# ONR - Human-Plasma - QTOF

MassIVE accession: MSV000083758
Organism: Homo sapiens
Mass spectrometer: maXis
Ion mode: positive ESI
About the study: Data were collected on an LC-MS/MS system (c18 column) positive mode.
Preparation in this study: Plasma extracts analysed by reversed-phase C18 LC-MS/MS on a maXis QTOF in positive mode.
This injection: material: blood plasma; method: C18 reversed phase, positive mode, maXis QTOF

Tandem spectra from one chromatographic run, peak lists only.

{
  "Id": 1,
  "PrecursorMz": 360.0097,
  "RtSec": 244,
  "mz_values": [216.131],
  "intensity_values": [1000]
}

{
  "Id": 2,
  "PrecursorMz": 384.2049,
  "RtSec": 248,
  "mz_values": [151.112, 254.990, 381.690, 384.203],
  "intensity_values": [69, 65, 69, 1000]
}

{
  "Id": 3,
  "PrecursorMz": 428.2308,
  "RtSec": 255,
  "mz_values": [90.064, 133.089, 233.072, 425.227, 428.230],
  "intensity_values": [30, 26, 49, 68, 1000]
}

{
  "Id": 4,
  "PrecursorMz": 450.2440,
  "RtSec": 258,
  "mz_values": [89.061, 133.085, 144.078, 233.068, 436.260, 447.233, 447.740, 450.243],
  "intensity_values": [33, 31, 32, 21, 21, 42, 28, 1000]
}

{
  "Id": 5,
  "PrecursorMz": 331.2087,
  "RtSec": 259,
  "mz_values": [148.074, 158.930, 164.069, 210.094, 217.095, 227.079, 227.118, 229.074, 240.089, 243.156, 255.113, 256.116, 283.112, 301.112, 329.159, 329.194, 331.209],
  "intensity_values": [26, 20, 21, 33, 20, 26, 70, 21, 34, 55, 208, 20, 20, 23, 20, 84, 1000]
}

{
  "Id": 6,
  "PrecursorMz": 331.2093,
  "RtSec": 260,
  "mz_values": [187.087, 197.082, 199.116, 210.088, 213.109, 226.070, 227.081, 227.118, 228.114, 238.083, 240.090, 241.094, 242.102, 255.113, 256.113, 301.119, 329.194, 331.208],
  "intensity_values": [36, 29, 36, 33, 49, 27, 32, 107, 27, 28, 41, 73, 31, 426, 50, 55, 90, 1000]
}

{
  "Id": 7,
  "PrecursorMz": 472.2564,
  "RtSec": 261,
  "mz_values": [89.058, 177.109, 278.099, 290.212, 452.264, 469.248, 470.244, 472.255],
  "intensity_values": [38, 35, 23, 33, 29, 39, 26, 1000]
}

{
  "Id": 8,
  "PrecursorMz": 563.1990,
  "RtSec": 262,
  "mz_values": [345.191, 527.225, 528.225, 529.220, 563.200],
  "intensity_values": [29, 169, 47, 59, 1000]
}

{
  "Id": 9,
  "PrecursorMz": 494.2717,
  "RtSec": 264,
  "mz_values": [90.977, 109.101, 133.083, 320.130, 491.162, 491.252, 491.756, 492.164, 492.299, 494.271],
  "intensity_values": [15, 15, 18, 38, 117, 32, 15, 48, 41, 1000]
}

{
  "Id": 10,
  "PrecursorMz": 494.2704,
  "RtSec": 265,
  "mz_values": [188.071, 190.085, 262.072, 332.220, 333.065, 349.028, 355.043, 385.055, 453.182, 491.160, 491.260, 492.158, 492.291, 494.267],
  "intensity_values": [72, 68, 52, 92, 64, 56, 52, 65, 79, 1000, 60, 387, 116, 700]
}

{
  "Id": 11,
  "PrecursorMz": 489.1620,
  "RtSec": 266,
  "mz_values": [103.036, 186.091, 349.033, 385.050, 453.190, 455.181, 489.162],
  "intensity_values": [25, 28, 27, 36, 65, 30, 1000]
}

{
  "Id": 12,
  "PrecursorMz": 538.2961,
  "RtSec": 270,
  "mz_values": [133.088, 538.294],
  "intensity_values": [36, 1000]
}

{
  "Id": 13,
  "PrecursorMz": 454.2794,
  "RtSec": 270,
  "mz_values": [211.973, 262.216, 272.203, 290.213, 291.213, 308.226, 436.271, 437.269, 454.278],
  "intensity_values": [42, 51, 41, 584, 106, 129, 121, 57, 1000]
}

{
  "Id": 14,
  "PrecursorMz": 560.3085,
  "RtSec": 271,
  "mz_values": [89.059, 166.090, 241.077, 387.216, 557.300, 557.795, 560.308],
  "intensity_values": [25, 18, 15, 18, 14, 17, 1000]
}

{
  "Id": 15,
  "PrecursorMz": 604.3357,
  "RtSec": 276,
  "mz_values": [299.133, 300.136, 601.320, 604.334],
  "intensity_values": [111, 42, 57, 1000]
}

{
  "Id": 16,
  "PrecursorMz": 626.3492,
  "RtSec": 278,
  "mz_values": [332.962, 351.962, 478.994, 540.005, 541.011, 542.003, 559.021, 622.043, 623.032, 623.335, 624.036, 626.349],
  "intensity_values": [22, 21, 23, 31, 104, 35, 47, 49, 1000, 27, 280, 363]
}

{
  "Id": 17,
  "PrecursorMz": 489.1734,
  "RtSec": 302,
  "mz_values": [136.921, 154.932, 172.943, 177.948, 190.955, 195.958, 229.084, 253.191, 327.165, 345.174, 363.184, 407.123, 408.133, 425.129, 426.134, 443.142, 444.143, 461.148],
  "intensity_values": [621, 516, 238, 155, 100, 112, 111, 76, 145, 326, 258, 519, 77, 425, 170, 1000, 258, 136]
}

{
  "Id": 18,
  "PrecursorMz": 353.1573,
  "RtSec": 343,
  "mz_values": [109.100, 131.084, 145.101, 147.115, 157.102, 159.115, 161.131, 171.124, 183.119, 185.131, 199.150, 211.149, 213.162, 254.203, 255.213, 261.184, 267.117, 353.156],
  "intensity_values": [54, 72, 81, 62, 106, 92, 50, 49, 64, 67, 66, 48, 94, 52, 73, 43, 41, 1000]
}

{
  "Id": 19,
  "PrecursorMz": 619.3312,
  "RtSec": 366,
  "mz_values": [125.991, 289.944, 290.924, 331.954, 333.953, 351.958, 353.960, 393.969, 413.977, 415.974, 455.989, 457.992, 475.994, 477.989, 478.996, 540.004, 541.009, 558.018],
  "intensity_values": [58, 60, 59, 111, 47, 67, 53, 200, 114, 135, 239, 54, 181, 408, 42, 1000, 93, 392]
}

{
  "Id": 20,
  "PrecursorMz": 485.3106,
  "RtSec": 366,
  "mz_values": [437.262, 483.286, 485.309],
  "intensity_values": [53, 135, 1000]
}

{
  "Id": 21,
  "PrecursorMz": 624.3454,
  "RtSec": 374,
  "mz_values": [255.211, 256.214, 273.221, 393.973, 449.251, 477.989, 540.006, 558.016, 622.029],
  "intensity_values": [255, 49, 55, 22, 46, 43, 105, 37, 1000]
}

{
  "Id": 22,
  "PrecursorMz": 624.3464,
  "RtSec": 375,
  "mz_values": [255.211, 256.215, 273.221, 393.973, 415.972, 449.255, 455.988, 475.992, 477.990, 540.006, 558.016, 622.029],
  "intensity_values": [256, 45, 50, 27, 21, 37, 27, 27, 55, 135, 36, 1000]
}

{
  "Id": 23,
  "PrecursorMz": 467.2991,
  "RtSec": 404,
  "mz_values": [465.209, 465.284, 467.299],
  "intensity_values": [53, 202, 1000]
}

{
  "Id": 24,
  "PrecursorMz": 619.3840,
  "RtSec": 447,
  "mz_values": [125.991, 289.944, 291.942, 331.954, 333.952, 351.959, 353.959, 391.980, 393.970, 413.980, 415.972, 439.320, 455.989, 475.995, 477.988, 540.007, 541.009, 558.017],
  "intensity_values": [50, 69, 101, 68, 60, 67, 72, 62, 281, 123, 109, 52, 171, 152, 350, 1000, 73, 249]
}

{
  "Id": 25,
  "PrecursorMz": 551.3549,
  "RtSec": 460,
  "mz_values": [317.209, 551.356],
  "intensity_values": [42, 1000]
}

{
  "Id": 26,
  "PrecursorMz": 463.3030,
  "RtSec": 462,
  "mz_values": [149.094, 165.091, 166.094, 343.221, 344.226, 345.235, 346.240, 463.301],
  "intensity_values": [68, 264, 101, 88, 63, 101, 53, 1000]
}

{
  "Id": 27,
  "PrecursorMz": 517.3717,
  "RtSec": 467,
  "mz_values": [343.221, 344.232, 355.219, 446.234, 517.370],
  "intensity_values": [227, 51, 53, 107, 1000]
}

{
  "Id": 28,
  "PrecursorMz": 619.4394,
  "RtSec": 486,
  "mz_values": [289.944, 291.944, 311.948, 321.239, 331.955, 333.949, 353.956, 393.970, 413.982, 415.975, 455.988, 457.983, 475.994, 477.990, 540.005, 541.010, 558.017, 619.439],
  "intensity_values": [58, 37, 35, 38, 87, 46, 46, 152, 128, 97, 161, 40, 137, 358, 830, 89, 270, 1000]
}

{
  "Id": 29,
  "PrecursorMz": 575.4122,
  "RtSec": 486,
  "mz_values": [343.220, 344.227, 345.236, 573.373, 575.414],
  "intensity_values": [33, 16, 20, 26, 1000]
}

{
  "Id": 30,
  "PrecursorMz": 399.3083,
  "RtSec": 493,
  "mz_values": [80.948, 311.294, 312.297, 343.223, 399.308],
  "intensity_values": [40, 213, 42, 199, 1000]
}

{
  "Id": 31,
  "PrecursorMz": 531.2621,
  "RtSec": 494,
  "mz_values": [267.162, 303.187, 361.235, 375.175, 376.174, 471.253, 529.347, 531.261],
  "intensity_values": [8, 7, 64, 33, 12, 9, 16, 1000]
}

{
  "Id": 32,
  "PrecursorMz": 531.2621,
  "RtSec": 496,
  "mz_values": [319.107, 361.238, 362.239, 375.174, 376.181, 529.308, 529.354, 531.262],
  "intensity_values": [26, 36, 21, 54, 32, 20, 36, 1000]
}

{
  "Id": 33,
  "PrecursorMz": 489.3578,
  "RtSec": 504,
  "mz_values": [90.975, 263.045, 264.035, 319.110, 320.111, 321.113, 371.254, 375.172, 376.178, 431.236, 451.299, 487.348, 489.357],
  "intensity_values": [69, 168, 47, 404, 48, 54, 55, 398, 110, 51, 73, 262, 1000]
}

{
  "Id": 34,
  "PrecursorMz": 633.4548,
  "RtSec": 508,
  "mz_values": [353.266, 519.259, 633.457],
  "intensity_values": [44, 66, 1000]
}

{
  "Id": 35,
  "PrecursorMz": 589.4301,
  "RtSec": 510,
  "mz_values": [80.948, 438.266, 519.264, 587.552, 589.430],
  "intensity_values": [68, 38, 62, 607, 1000]
}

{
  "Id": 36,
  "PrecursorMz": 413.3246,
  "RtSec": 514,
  "mz_values": [343.227, 345.238, 413.324],
  "intensity_values": [63, 135, 1000]
}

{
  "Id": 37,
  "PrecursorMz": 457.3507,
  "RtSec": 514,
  "mz_values": [139.109, 172.883, 315.229, 343.222, 344.224, 345.235, 457.349],
  "intensity_values": [32, 31, 31, 171, 87, 44, 1000]
}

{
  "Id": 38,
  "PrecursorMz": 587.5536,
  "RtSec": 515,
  "mz_values": [287.199, 343.220, 345.236, 529.293, 585.374, 587.548],
  "intensity_values": [66, 102, 180, 65, 77, 1000]
}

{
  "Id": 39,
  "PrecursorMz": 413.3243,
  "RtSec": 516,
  "mz_values": [209.076, 223.095, 337.201, 345.233, 413.324],
  "intensity_values": [78, 62, 58, 126, 1000]
}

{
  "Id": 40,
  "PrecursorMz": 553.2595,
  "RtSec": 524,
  "mz_values": [80.947, 298.350, 361.230, 419.183, 550.629, 551.343, 551.634, 553.256],
  "intensity_values": [22, 44, 23, 55, 1000, 39, 400, 489]
}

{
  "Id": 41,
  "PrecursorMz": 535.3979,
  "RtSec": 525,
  "mz_values": [115.074, 128.952, 339.250, 340.255, 475.275, 497.276, 499.336, 532.385, 533.378, 535.395],
  "intensity_values": [55, 63, 1000, 280, 70, 58, 85, 78, 187, 325]
}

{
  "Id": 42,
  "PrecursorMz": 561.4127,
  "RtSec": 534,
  "mz_values": [140.068, 211.095, 281.296, 282.282, 299.303, 301.211, 302.213, 310.310, 327.339, 337.233, 339.250, 361.237, 558.389, 559.296, 559.342, 559.397, 559.521, 561.411],
  "intensity_values": [63, 76, 87, 215, 91, 283, 315, 270, 62, 84, 140, 135, 65, 56, 88, 549, 120, 1000]
}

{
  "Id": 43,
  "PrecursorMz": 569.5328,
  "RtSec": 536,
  "mz_values": [99.062, 113.077, 117.037, 117.074, 282.280, 283.283, 310.317, 311.313, 313.291, 317.251, 331.303, 535.335, 551.524, 552.524, 553.531, 567.350, 567.390, 569.533],
  "intensity_values": [21, 40, 18, 19, 29, 19, 22, 18, 33, 72, 28, 23, 138, 49, 19, 20, 25, 1000]
}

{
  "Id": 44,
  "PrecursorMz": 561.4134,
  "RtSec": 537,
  "mz_values": [181.083, 281.174, 281.296, 282.280, 301.212, 302.215, 303.217, 310.312, 337.235, 338.238, 339.253, 543.403, 544.410, 558.387, 559.330, 559.409, 559.521, 561.412],
  "intensity_values": [13, 10, 10, 58, 180, 202, 14, 45, 19, 12, 11, 16, 14, 11, 13, 104, 22, 1000]
}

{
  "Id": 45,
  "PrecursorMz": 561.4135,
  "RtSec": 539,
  "mz_values": [195.135, 269.135, 281.296, 282.281, 299.304, 302.215, 310.310, 311.312, 339.251, 559.132, 559.347, 559.415, 559.515, 561.412],
  "intensity_values": [37, 37, 55, 264, 48, 43, 156, 50, 125, 662, 59, 288, 77, 1000]
}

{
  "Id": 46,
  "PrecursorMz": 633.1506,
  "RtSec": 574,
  "mz_values": [147.066, 173.077, 184.890, 223.063, 224.063, 225.045, 287.005, 301.060, 331.104, 332.106, 356.072, 357.069, 358.071, 359.029, 631.456, 633.151],
  "intensity_values": [11, 11, 13, 25, 12, 16, 14, 13, 15, 12, 18, 73, 14, 13, 17, 1000]
}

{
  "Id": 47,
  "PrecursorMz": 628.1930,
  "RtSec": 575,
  "mz_values": [223.063, 225.044, 226.054, 266.998, 281.052, 285.009, 299.062, 300.064, 331.105, 341.018, 343.105, 355.071, 356.071, 357.069, 359.031, 360.031, 371.104, 429.092],
  "intensity_values": [672, 199, 111, 275, 309, 349, 432, 127, 781, 151, 210, 1000, 402, 231, 153, 145, 241, 103]
}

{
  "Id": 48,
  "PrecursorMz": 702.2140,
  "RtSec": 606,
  "mz_values": [184.890, 223.067, 225.046, 267.002, 281.053, 285.010, 286.010, 287.008, 297.086, 299.063, 341.017, 355.072, 356.071, 357.070, 359.026, 360.029, 371.100, 429.092],
  "intensity_values": [148, 476, 148, 242, 490, 335, 145, 137, 177, 369, 181, 1000, 494, 192, 567, 192, 211, 316]
}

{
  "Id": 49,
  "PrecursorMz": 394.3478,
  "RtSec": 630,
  "mz_values": [80.948, 134.097, 163.074, 184.895, 322.256, 323.261, 394.348],
  "intensity_values": [46, 164, 38, 58, 61, 50, 1000]
}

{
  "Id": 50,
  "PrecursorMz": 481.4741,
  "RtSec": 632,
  "mz_values": [111.081, 175.006, 184.891, 191.071, 196.865, 225.232, 226.217, 227.221, 237.114, 243.243, 254.251, 281.295, 282.280, 283.282, 299.305, 310.309, 311.138, 479.244],
  "intensity_values": [51, 48, 67, 54, 60, 189, 1000, 177, 60, 121, 86, 158, 927, 258, 116, 98, 49, 48]
}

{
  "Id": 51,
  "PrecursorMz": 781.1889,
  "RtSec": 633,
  "mz_values": [80.948, 223.065, 281.051, 282.055, 299.063, 342.773, 355.069, 356.070, 357.073, 358.070, 359.035, 360.028, 361.024, 372.098, 373.098, 429.088, 431.090, 781.187],
  "intensity_values": [27, 59, 34, 21, 41, 39, 74, 88, 62, 20, 29, 21, 29, 34, 20, 26, 19, 1000]
}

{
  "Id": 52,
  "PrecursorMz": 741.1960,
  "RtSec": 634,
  "mz_values": [147.065, 149.044, 167.055, 221.085, 225.041, 239.095, 281.051, 282.053, 299.062, 300.064, 301.059, 326.966, 341.020, 355.069, 359.029, 360.032, 415.038, 429.091],
  "intensity_values": [132, 265, 111, 131, 170, 193, 433, 176, 1000, 187, 169, 146, 209, 198, 541, 207, 358, 117]
}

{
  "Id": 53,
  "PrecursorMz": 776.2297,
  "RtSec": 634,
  "mz_values": [223.061, 267.000, 281.051, 285.008, 286.011, 297.082, 299.063, 300.058, 341.020, 355.071, 356.075, 357.068, 358.066, 359.030, 360.032, 371.104, 429.090, 430.092],
  "intensity_values": [173, 81, 220, 223, 79, 166, 269, 171, 234, 1000, 169, 189, 83, 249, 142, 172, 203, 81]
}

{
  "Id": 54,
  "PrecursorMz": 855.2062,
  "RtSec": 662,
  "mz_values": [73.046, 223.064, 285.008, 299.063, 300.065, 301.052, 355.068, 356.069, 357.071, 358.071, 359.031, 360.030, 361.028, 371.102, 372.104, 374.091, 429.099, 855.207],
  "intensity_values": [46, 125, 54, 73, 83, 55, 179, 147, 202, 52, 97, 43, 86, 76, 71, 53, 43, 1000]
}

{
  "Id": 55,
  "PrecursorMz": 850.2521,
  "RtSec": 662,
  "mz_values": [223.062, 225.041, 266.999, 281.052, 285.013, 286.009, 299.061, 341.018, 355.070, 356.073, 357.069, 359.031, 360.030, 371.102, 372.103, 429.087, 430.086, 445.119],
  "intensity_values": [213, 59, 69, 140, 98, 58, 220, 94, 1000, 273, 209, 265, 103, 520, 114, 183, 72, 75]
}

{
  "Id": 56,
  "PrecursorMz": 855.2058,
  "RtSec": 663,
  "mz_values": [223.062, 224.062, 281.053, 299.061, 301.063, 341.017, 343.022, 355.070, 356.071, 357.070, 358.071, 359.029, 359.063, 361.034, 371.099, 430.095, 431.092, 855.204],
  "intensity_values": [68, 59, 60, 166, 126, 65, 57, 257, 244, 130, 82, 91, 71, 59, 89, 64, 84, 1000]
}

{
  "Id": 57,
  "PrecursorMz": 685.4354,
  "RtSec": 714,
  "mz_values": [685.435],
  "intensity_values": [1000]
}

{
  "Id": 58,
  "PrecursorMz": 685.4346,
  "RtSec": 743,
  "mz_values": [80.947, 158.964, 181.081, 193.086, 197.079, 198.997, 226.950, 231.063, 249.071, 265.106, 311.139, 312.938, 355.070, 385.175, 683.383, 683.435, 683.627, 685.434],
  "intensity_values": [54, 67, 43, 33, 50, 28, 42, 37, 29, 31, 36, 33, 31, 30, 30, 98, 30, 1000]
}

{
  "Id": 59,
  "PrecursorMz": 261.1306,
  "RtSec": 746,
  "mz_values": [116.976, 120.086, 133.067, 220.168, 261.131],
  "intensity_values": [27, 27, 27, 31, 1000]
}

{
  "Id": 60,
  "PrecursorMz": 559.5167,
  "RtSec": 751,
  "mz_values": [90.977, 123.039, 158.966, 169.044, 181.084, 187.033, 193.082, 226.948, 235.133, 237.108, 255.119, 267.128, 295.148, 311.148, 557.319, 557.446, 559.516],
  "intensity_values": [92, 64, 92, 33, 51, 35, 51, 43, 39, 39, 48, 32, 33, 32, 39, 36, 1000]
}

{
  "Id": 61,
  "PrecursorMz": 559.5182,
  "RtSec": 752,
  "mz_values": [123.041, 129.987, 153.055, 158.963, 205.083, 209.077, 211.097, 235.132, 253.103, 282.278, 311.149, 557.374, 557.440, 559.515],
  "intensity_values": [76, 42, 32, 45, 36, 84, 31, 50, 48, 34, 41, 37, 40, 1000]
}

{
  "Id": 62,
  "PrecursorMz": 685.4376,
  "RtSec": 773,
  "mz_values": [123.040, 181.082, 205.082, 213.015, 217.106, 221.116, 223.093, 226.951, 255.123, 267.118, 295.155, 311.114, 323.142, 329.160, 381.185, 683.370, 683.451, 685.434],
  "intensity_values": [67, 68, 43, 43, 44, 55, 52, 180, 47, 42, 44, 44, 46, 40, 47, 68, 84, 1000]
}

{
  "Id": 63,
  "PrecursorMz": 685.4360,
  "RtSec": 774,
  "mz_values": [90.975, 123.043, 158.966, 181.081, 223.089, 226.951, 237.112, 237.151, 243.939, 311.153, 329.162, 683.426, 685.433],
  "intensity_values": [56, 82, 50, 64, 45, 104, 54, 43, 79, 54, 49, 81, 1000]
}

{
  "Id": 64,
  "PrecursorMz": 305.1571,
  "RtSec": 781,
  "mz_values": [91.056, 249.105, 303.141, 305.156],
  "intensity_values": [46, 43, 178, 1000]
}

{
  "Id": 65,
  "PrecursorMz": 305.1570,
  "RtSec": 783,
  "mz_values": [80.947, 82.946, 91.053, 162.016, 167.994, 303.139, 303.180, 305.157],
  "intensity_values": [66, 34, 80, 44, 81, 117, 34, 1000]
}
